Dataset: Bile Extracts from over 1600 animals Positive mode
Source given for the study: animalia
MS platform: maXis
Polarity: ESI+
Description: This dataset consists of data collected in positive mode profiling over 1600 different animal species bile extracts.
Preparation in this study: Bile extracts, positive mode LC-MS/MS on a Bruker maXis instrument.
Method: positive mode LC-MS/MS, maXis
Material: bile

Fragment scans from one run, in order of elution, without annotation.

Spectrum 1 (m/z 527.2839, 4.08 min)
107.0880 8
121.1039 5
135.1183 11
141.0184 38
147.1183 8
149.1339 18
159.1166 8
163.1142 6
173.1342 6
187.1489 6
251.1652 14
253.1929 6
255.2036 13
273.2198 8
279.2073 13
297.2215 24
298.2272 7
315.2315 32
316.2289 7
333.2393 100
334.2441 21
351.2596 5

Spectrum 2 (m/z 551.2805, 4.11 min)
199.0218 13
281.2239 3
375.2474 100
376.2542 23
393.2658 5
551.2803 19

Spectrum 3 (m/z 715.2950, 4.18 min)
337.0443 7
337.1144 100
338.0873 5
338.1201 21
367.1219 21
369.0810 5
369.1365 39
370.1496 12
443.1082 3
536.1878 4

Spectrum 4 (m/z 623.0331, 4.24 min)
125.9915 5
289.9409 6
291.9393 5
309.9518 5
331.9529 15
351.9600 10
353.9568 5
354.9322 4
373.9614 4
393.9705 25
413.9783 12
415.9711 17
455.9851 22
457.9861 8
475.9935 24
477.9867 40
478.9783 5
540.0074 100
541.0092 11
558.0171 34
559.0245 5
623.0325 95

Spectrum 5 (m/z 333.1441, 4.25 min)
138.0491 9
149.0582 8
162.0544 13
188.0738 17
199.1158 10
200.0984 13
212.1099 10
214.0863 38
216.1035 11
226.0802 11
227.1160 13
228.0884 26
228.1120 14
240.0894 8
241.0885 17
242.0791 11
243.0855 13
255.1115 21
256.0977 100
257.0932 19
271.0972 10
316.1211 8

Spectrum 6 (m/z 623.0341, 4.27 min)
287.9464 6
289.9438 7
290.9273 5
291.9381 6
329.9554 5
331.9525 14
351.9610 11
353.9533 7
373.9585 6
393.9706 24
395.9622 6
413.9787 14
415.9691 15
455.9837 23
457.9845 8
475.9975 23
477.9913 38
540.0074 100
541.0107 14
558.0141 29
559.0219 5
623.0315 85

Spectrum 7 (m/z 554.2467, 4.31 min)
148.0049 2
258.1096 1
303.1821 1
333.1395 1
337.2508 1
357.1048 1
377.2222 2
385.1143 1
413.2586 1
484.2533 1
500.1617 1
500.2142 2
518.2305 4
519.2325 2
520.2520 1
536.1202 1
536.2336 12
537.1641 1
537.2451 2
538.2217 2
552.2231 1
554.2443 100

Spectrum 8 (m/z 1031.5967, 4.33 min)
337.2262 10
337.2503 13
338.2363 5
462.2647 100
463.2662 32
464.2574 6
480.1664 9
480.2576 42
481.2848 10
482.2265 4
483.2855 4
498.2280 6
498.2816 24
499.2835 8
516.2892 8
518.2841 5
520.2209 5
521.2736 4
538.2199 5
538.2882 8
560.2624 8
594.2166 4

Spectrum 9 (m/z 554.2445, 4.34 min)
121.0974 4
126.0237 3
148.0037 6
157.1008 5
173.0974 3
197.1279 7
213.1658 4
228.1727 4
237.1576 3
257.1492 4
284.9940 4
335.2346 4
518.2054 7
518.2560 4
519.2392 5
520.2535 5
534.2350 3
536.2388 21
537.2010 3
537.2338 4
538.2384 3
554.2445 100

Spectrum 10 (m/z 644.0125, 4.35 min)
148.0136 5
187.1209 5
189.1061 7
191.1029 5
214.1128 5
269.1304 5
274.1072 9
297.1303 6
302.0970 6
386.1588 5
420.1349 7
537.2531 10
554.2449 100
555.1617 11
555.2489 8
556.2502 8
572.1615 7
572.2650 16
573.2539 14
578.2577 6
598.2762 6
621.9955 5

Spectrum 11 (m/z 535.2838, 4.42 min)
109.0999 9
126.0226 10
135.1199 8
148.0045 39
159.1170 14
187.1505 10
199.0202 24
208.0694 8
217.0316 100
218.0359 18
227.1365 10
262.2568 10
283.2424 19
341.2446 31
342.2410 14
359.2489 93
360.2567 22
382.2636 8
401.2552 8
462.2777 8
502.2413 13
535.2883 26

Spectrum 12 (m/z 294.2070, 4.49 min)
95.0911 5
100.9926 5
109.0642 6
119.0907 5
121.0307 7
121.0665 100
122.0638 12
133.0678 7
134.0814 7
135.0852 34
149.1002 14
159.1152 6
189.1648 6
191.1121 6
191.1479 15
203.1413 5
208.1689 13
209.9954 5
244.1255 6
280.1339 6

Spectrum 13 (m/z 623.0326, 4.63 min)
269.9390 5
287.9459 5
289.9432 7
331.9544 10
333.9481 5
351.9594 9
353.9541 5
373.9644 5
393.9695 22
395.9717 5
413.9762 14
415.9696 11
455.9875 20
457.9825 6
475.9926 22
477.9899 36
478.9887 5
540.0056 96
541.0109 11
558.0187 35
559.0209 4
623.0320 100

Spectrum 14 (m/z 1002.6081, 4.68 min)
464.2810 100
465.2844 32
466.2827 10
482.2913 13
483.2956 4

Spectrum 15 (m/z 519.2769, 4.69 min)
126.0213 8
147.1169 5
148.0046 52
149.1359 5
175.1486 7
201.1644 20
208.0614 8
215.1817 8
302.1430 6
321.2504 5
339.2699 16
361.2500 5
382.2016 7
464.2792 70
465.2826 24
466.2848 10
486.1639 4
486.2644 100
487.2517 4
502.2321 39
503.2340 11
504.2744 16

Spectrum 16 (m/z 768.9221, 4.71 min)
126.0240 3
175.1471 3
208.0658 3
215.1833 4
269.1299 4
339.2205 3
339.2700 5
464.1286 3
464.1753 6
464.2836 100
465.1989 5
465.2861 34
466.2844 13
482.2975 9
483.2845 4
486.2656 9
487.2616 4
502.2324 9
504.2707 10
522.2826 21
523.2879 6

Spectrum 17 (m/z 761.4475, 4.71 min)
148.0059 4
208.0645 3
354.1701 3
464.2818 100
465.2852 30
466.2844 14
467.2771 3
482.2906 12
483.2873 4
486.2670 22
487.2752 7
488.2570 3
500.3202 4
504.2806 28
505.2619 8
522.2880 53
523.2917 16
524.2805 6

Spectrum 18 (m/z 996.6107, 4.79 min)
285.2564 10
286.2585 3
339.2670 5
464.2814 100
465.2837 27
466.2864 6
482.2918 11
500.3075 5

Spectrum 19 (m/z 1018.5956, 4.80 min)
462.2661 3
464.2849 27
465.2802 13
466.2851 3
482.2755 11
483.3048 4
486.2663 6
500.2901 4
501.2855 3
504.2709 15
519.2278 3
519.2926 11
520.2773 7
522.1509 4
522.2847 100
523.2971 25
524.2884 12
544.2709 4

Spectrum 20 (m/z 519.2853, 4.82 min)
109.1027 9
145.0981 11
148.0043 100
149.1357 7
159.1135 10
175.1402 10
199.0229 9
201.1486 7
208.0627 8
217.0334 12
266.2806 7
291.1781 6
321.2583 16
339.2595 13
361.2450 8
464.2778 38
465.2827 13
486.2569 63
487.2365 7
502.2247 13
504.2460 10
504.2859 14

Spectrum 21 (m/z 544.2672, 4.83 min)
108.0351 7
108.0591 7
143.0893 6
178.1333 6
189.1177 6
190.1726 5
205.1608 6
215.1760 9
226.1142 6
241.9939 6
262.1121 7
339.2542 8
343.0954 7
343.1713 6
369.2433 9
370.2465 9
386.3357 7
449.1483 9
456.2189 7
524.2468 10
526.2130 6
544.2711 100

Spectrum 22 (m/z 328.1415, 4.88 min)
149.1281 5
153.0740 8
208.0981 6
215.1072 8
227.1190 32
228.1009 5
229.1012 6
233.0332 7
238.1079 25
255.1081 12
259.0995 6
266.1219 5
268.1190 69
269.1272 19
275.1284 8
289.1227 6
297.1093 5
297.1317 6
298.1288 100
299.1319 19
301.1337 6
328.1391 10

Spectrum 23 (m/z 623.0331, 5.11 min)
245.9361 5
269.9387 5
289.9430 8
291.9383 5
331.9508 13
349.9568 4
351.9600 11
353.9558 6
373.9612 5
393.9703 21
413.9791 16
415.9697 13
455.9879 18
457.9839 8
475.9908 24
477.9894 45
478.9838 5
540.0052 100
541.0074 12
558.0165 31
559.0236 5
623.0337 93

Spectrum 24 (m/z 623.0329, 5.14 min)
269.9375 5
287.9442 5
289.9390 7
290.9264 5
329.9586 5
331.9540 13
333.9455 6
351.9572 11
353.9560 7
393.9716 27
395.9648 6
413.9760 17
415.9713 15
455.9856 18
457.9854 8
475.9948 24
477.9866 42
478.9889 5
540.0059 100
541.0143 11
558.0168 36
623.0323 91

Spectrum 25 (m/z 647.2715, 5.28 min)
136.0761 4
190.0896 5
205.1016 10
207.1116 6
255.1090 20
271.1447 7
286.1321 7
299.0562 5
299.1389 100
300.1389 17
301.1238 10
313.1558 7
315.1349 6
327.1245 9
329.1486 4
413.1664 4
441.1630 11
442.1763 5
443.1860 12
555.2687 6
573.2828 7
647.2675 11

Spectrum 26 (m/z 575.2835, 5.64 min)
105.0718 7
133.1063 11
140.0687 8
141.0194 7
157.1075 7
161.1293 12
163.1118 9
175.1528 10
199.1490 10
213.1753 9
241.1689 7
255.2039 9
309.2461 7
365.3205 18
367.3456 16
383.3357 9
399.1573 7
399.2472 100
400.1912 9
400.2571 12
401.2693 10
575.2753 7

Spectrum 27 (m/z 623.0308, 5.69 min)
287.9524 6
289.9463 6
290.9254 6
291.9392 6
311.9485 5
329.9586 7
331.9531 12
333.9490 6
351.9523 7
391.9783 6
393.9696 29
413.9740 14
415.9697 14
455.9869 19
457.9861 6
475.9938 23
477.9875 41
478.9839 5
540.0056 100
541.0057 12
558.0164 32
623.0320 91

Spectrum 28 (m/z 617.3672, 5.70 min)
184.0773 14
198.9813 14
199.0217 100
201.1642 19
217.0299 54
267.9427 17
269.9282 15
309.9405 14
353.9637 16
393.9610 25
413.9404 16
441.3229 49
442.3427 30
443.3492 81
444.3433 18
455.9871 21
459.2745 14
459.3391 13
475.9899 35
477.9799 28
539.9938 72
558.0017 25

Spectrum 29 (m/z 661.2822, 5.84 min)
142.9384 8
162.0846 9
205.0940 10
255.1118 28
271.1126 5
300.1499 10
313.0989 8
313.1514 100
314.1658 19
315.1354 16
329.1454 8
341.1495 9
352.1794 7
423.1472 6
455.1809 12
456.1516 6
457.1955 10
458.1983 6
483.3349 11
497.2086 5
659.3796 7
661.2890 19

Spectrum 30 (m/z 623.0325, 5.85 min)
269.9344 5
289.9415 7
297.1219 36
298.1307 5
329.9596 5
331.9503 12
339.1692 14
351.9599 9
353.9519 4
393.9711 23
413.9785 18
415.9742 15
455.9870 20
457.9838 8
475.9923 24
477.9896 42
478.9910 5
540.0063 100
541.0036 10
558.0167 38
583.2513 14
623.0316 92

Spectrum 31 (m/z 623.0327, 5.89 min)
269.9327 4
289.9456 7
290.9298 6
291.9406 4
297.1198 11
311.9475 4
329.9599 4
331.9507 10
351.9592 9
353.9565 5
393.9707 22
413.9759 14
415.9712 16
455.9875 22
457.9812 5
475.9938 21
477.9899 30
478.9863 6
540.0073 100
541.0139 10
558.0181 29
623.0326 78

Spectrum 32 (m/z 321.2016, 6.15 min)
99.0472 5
132.9305 4
149.0110 6
171.0819 5
183.1224 6
209.0793 15
210.0797 5
321.1985 100

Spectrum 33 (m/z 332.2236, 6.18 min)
95.0872 6
97.0665 13
97.1044 23
101.0496 5
103.0230 7
107.0854 30
109.1034 7
111.0818 6
120.0328 6
120.0512 11
121.0982 16
125.0992 7
133.0346 5
135.1180 8
163.1504 54
164.1546 8
171.1223 27
172.1156 8
181.1590 100
182.1664 15
213.1854 14
251.0276 6

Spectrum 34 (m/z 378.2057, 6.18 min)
118.0001 5
131.0030 6
133.1042 6
149.0144 8
190.0328 5
198.9699 5
205.0435 6
246.2213 5
295.1525 5
331.2205 7
366.1866 5
378.2068 100

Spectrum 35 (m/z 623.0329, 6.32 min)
125.9919 7
269.9335 4
287.9445 4
289.9409 9
290.9254 5
331.9553 15
351.9608 11
353.9579 7
373.9590 5
391.9768 6
393.9681 26
413.9787 18
415.9718 17
455.9904 21
457.9825 6
475.9959 22
477.9911 39
478.9882 5
540.0064 100
541.0026 11
558.0177 38
623.0332 95

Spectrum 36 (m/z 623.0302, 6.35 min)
247.9337 5
269.9357 4
287.9455 5
289.9352 6
290.9285 4
291.9342 5
329.9590 5
331.9498 10
351.9599 10
353.9542 4
373.9651 5
393.9692 16
413.9744 16
415.9664 12
455.9862 22
457.9934 7
475.9937 24
477.9880 38
540.0058 100
541.0112 13
558.0161 30
623.0310 90

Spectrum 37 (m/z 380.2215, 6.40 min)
98.9900 6
109.1034 14
120.0825 7
131.0877 23
133.1031 8
137.1360 10
147.1106 8
159.1110 11
161.1281 7
173.1210 7
173.1372 7
185.1359 9
188.1543 8
212.1518 6
239.1814 15
252.1740 9
253.1949 11
254.2070 40
255.2133 45
283.2484 9
338.1541 7
380.2225 100

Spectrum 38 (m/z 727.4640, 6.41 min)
104.1097 1
120.0510 1
120.0835 9
121.0865 1
177.1001 2
184.0752 2
211.2072 1
235.1084 1
253.1165 2
267.1508 1
268.2284 1
295.1453 1
324.1761 1
325.2484 1
436.2365 1
444.3115 1
445.3088 1
472.3110 1
641.3457 1
727.4597 100

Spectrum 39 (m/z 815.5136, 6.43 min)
98.9841 1
149.0984 1
184.0729 9
185.0762 1
299.0752 1
317.2497 1
355.0560 1
398.2534 1
547.3354 1
699.3817 1
815.5131 100

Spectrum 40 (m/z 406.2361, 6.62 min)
146.9816 4
147.1149 5
149.0979 5
166.9897 4
173.0007 5
184.0718 11
189.1395 4
223.0600 5
264.2711 5
290.2062 4
371.0764 4
406.2385 100

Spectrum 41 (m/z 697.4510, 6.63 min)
121.0948 2
131.9878 3
145.1014 2
184.0731 16
186.0772 2
229.1342 2
284.1865 2
294.1298 2
298.0840 2
305.0610 2
316.9460 2
380.1901 2
380.2204 6
394.3839 2
406.2542 4
423.2277 2
523.3052 2
527.6704 2
694.4807 2
697.4495 100

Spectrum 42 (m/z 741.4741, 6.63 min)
120.0833 3
184.0750 4
199.0962 3
208.1532 2
300.1150 3
308.2230 4
346.9736 3
380.2218 11
381.2290 4
382.2250 5
383.2277 3
406.2382 6
534.3596 3
622.0131 3
741.4836 100

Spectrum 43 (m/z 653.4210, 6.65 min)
184.0767 8
187.0504 2
209.1336 2
244.2272 2
271.1150 2
290.1377 2
396.2408 2
479.3009 2
481.3591 2
651.3077 2
653.4207 100

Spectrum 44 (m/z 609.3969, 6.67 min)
151.0776 39
152.0821 4
165.0872 3
166.0921 2
175.0766 10
177.0876 2
184.0753 4
191.1065 13
203.0837 2
205.1201 2
206.1167 2
216.0737 3
217.0551 2
217.0867 17
247.0898 10
248.0913 2
250.0566 2
291.0880 7
433.2953 2
498.3646 4
499.3451 2
609.3934 100

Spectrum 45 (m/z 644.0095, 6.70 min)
148.0017 3
165.0913 4
199.0245 11
201.1636 3
465.3596 5
469.3644 100
470.3664 26
471.3377 4
471.3723 4
641.3389 3
641.4160 4

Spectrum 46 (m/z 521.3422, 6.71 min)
104.0940 3
107.0877 4
127.0362 4
128.0330 2
145.1040 3
155.0682 3
166.0651 3
171.0671 3
184.0764 22
197.0924 3
204.0610 3
215.0692 3
217.0394 3
341.3069 3
411.3331 3
421.2000 3
519.3242 3
521.3433 100

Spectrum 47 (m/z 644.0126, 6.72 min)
121.1002 4
140.0677 4
146.0928 3
165.0892 11
181.0115 8
184.0715 9
199.0212 17
264.2653 3
464.3610 3
465.3226 3
465.3617 4
468.3318 3
469.2581 5
469.3614 100
470.2453 4
470.3664 32
471.3609 4
517.2902 4
627.4006 5
641.3624 3
642.3674 4

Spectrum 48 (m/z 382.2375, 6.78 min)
95.0900 15
105.0661 7
107.0853 6
119.0882 11
121.1070 8
133.1030 11
135.1126 6
146.1015 7
147.1153 8
149.1377 9
159.1127 7
161.1371 10
173.1304 8
175.1477 8
187.1497 13
189.1676 16
199.1532 6
201.1627 8
215.1811 14
229.2009 7
255.2094 9
382.2376 100

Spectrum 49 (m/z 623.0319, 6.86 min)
125.9920 7
165.0920 16
269.9369 7
287.9495 7
289.9435 8
291.9407 8
331.9538 13
351.9582 8
353.9575 7
393.9666 25
413.9748 18
415.9732 16
455.9869 14
457.9870 9
475.9889 25
477.9894 47
478.9924 8
540.0049 100
541.0071 9
558.0157 38
559.0222 7
623.0323 80

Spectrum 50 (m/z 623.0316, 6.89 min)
165.0907 7
287.9478 6
289.9453 6
290.9289 5
291.9417 4
311.9495 5
329.9592 5
331.9550 13
351.9611 11
371.9714 5
373.9699 5
393.9688 22
413.9807 17
415.9741 15
455.9841 20
457.9810 7
475.9894 21
477.9870 32
540.0069 98
541.0036 11
558.0167 33
623.0334 100

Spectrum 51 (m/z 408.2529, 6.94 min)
125.0028 6
131.0910 5
135.0836 5
159.1246 6
176.1398 5
184.0338 5
184.0733 29
188.1558 5
190.1608 6
190.9414 5
218.2007 6
265.2737 6
343.1460 5
408.2554 100

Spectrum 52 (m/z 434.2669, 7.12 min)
102.0041 5
109.1049 10
145.1021 5
149.1332 5
151.0822 6
174.9811 5
264.2717 8
373.1932 5
434.2701 100

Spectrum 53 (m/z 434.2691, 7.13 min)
105.0691 8
124.9894 6
176.9613 9
213.0939 8
243.2109 5
245.1879 5
339.2192 5
345.1731 5
434.2674 100

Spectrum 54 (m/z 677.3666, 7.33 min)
135.0414 3
179.1822 4
184.0723 100
185.0793 4
199.0230 4
282.2776 4
346.9805 4
469.3045 3
501.2906 9
501.3423 27
502.3383 14
511.3795 5

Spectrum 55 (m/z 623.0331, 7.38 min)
125.9928 7
269.9377 6
289.9436 12
311.9510 5
331.9577 12
333.9431 5
351.9596 9
352.9437 5
353.9588 7
373.9652 7
393.9703 26
413.9802 16
415.9689 17
455.9885 21
457.9750 7
475.9883 27
477.9852 39
478.9837 6
540.0064 100
541.0075 10
558.0180 30
623.0319 79

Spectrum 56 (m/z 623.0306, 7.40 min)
125.9943 6
269.9378 7
287.9457 6
289.9428 11
329.9605 6
331.9451 10
351.9603 18
353.9543 6
373.9685 7
391.9736 6
393.9695 26
395.9646 7
413.9778 25
415.9724 16
455.9838 23
457.9844 6
475.9955 31
477.9893 47
540.0037 100
541.0074 12
558.0143 34
623.0312 93

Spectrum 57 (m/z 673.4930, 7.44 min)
107.0529 4
137.0613 4
147.1185 4
163.1508 4
176.1458 4
184.0724 13
193.2072 4
215.1767 5
217.2060 4
235.0960 3
248.2180 4
282.2806 4
287.1360 22
288.1410 4
301.2170 5
305.1469 100
306.1091 7
306.1476 17
353.2344 3
367.7754 4
369.3466 4
370.3435 4

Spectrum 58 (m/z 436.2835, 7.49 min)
120.0716 3
173.0100 4
184.0740 10
185.0464 4
189.0076 3
207.0432 3
226.9010 3
241.0696 3
396.2571 6
436.2807 100

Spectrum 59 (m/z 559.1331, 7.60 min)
140.0580 4
145.0988 3
184.0729 6
198.1077 4
198.9630 3
225.0441 8
226.0466 6
230.0526 4
231.2556 4
235.0563 4
264.2719 4
270.9707 4
300.0591 4
301.0572 7
325.1422 5
351.2683 4
356.0492 4
357.0732 5
371.9806 3
559.1295 100

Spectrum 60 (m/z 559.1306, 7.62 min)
95.0851 2
165.0705 2
184.0780 2
223.0662 4
224.0634 2
225.0424 5
226.0374 2
227.0413 2
228.9871 2
299.0520 3
300.0458 2
301.0601 3
334.1046 2
559.1303 100

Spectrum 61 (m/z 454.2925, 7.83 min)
107.0933 5
119.0875 4
189.9756 3
190.0505 21
220.0981 3
232.0973 54
233.1066 8
234.1054 3
250.0440 4
250.1060 100
251.1097 10
275.1130 4
288.1169 3
437.1294 3
442.3940 3

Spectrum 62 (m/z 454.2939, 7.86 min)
108.0874 3
109.0908 6
149.1361 6
163.0688 7
190.0494 13
232.0983 58
233.0953 15
250.1088 100
251.0385 3
251.1096 12

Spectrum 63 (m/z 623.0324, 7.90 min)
125.9947 6
247.9326 5
269.9400 6
289.9412 8
290.9279 8
311.9471 6
331.9553 14
333.9480 6
349.9683 7
351.9556 11
393.9689 24
395.9554 5
413.9777 12
415.9695 14
455.9846 20
457.9906 12
475.9903 24
477.9839 40
540.0038 100
541.0072 13
558.0110 33
623.0297 73
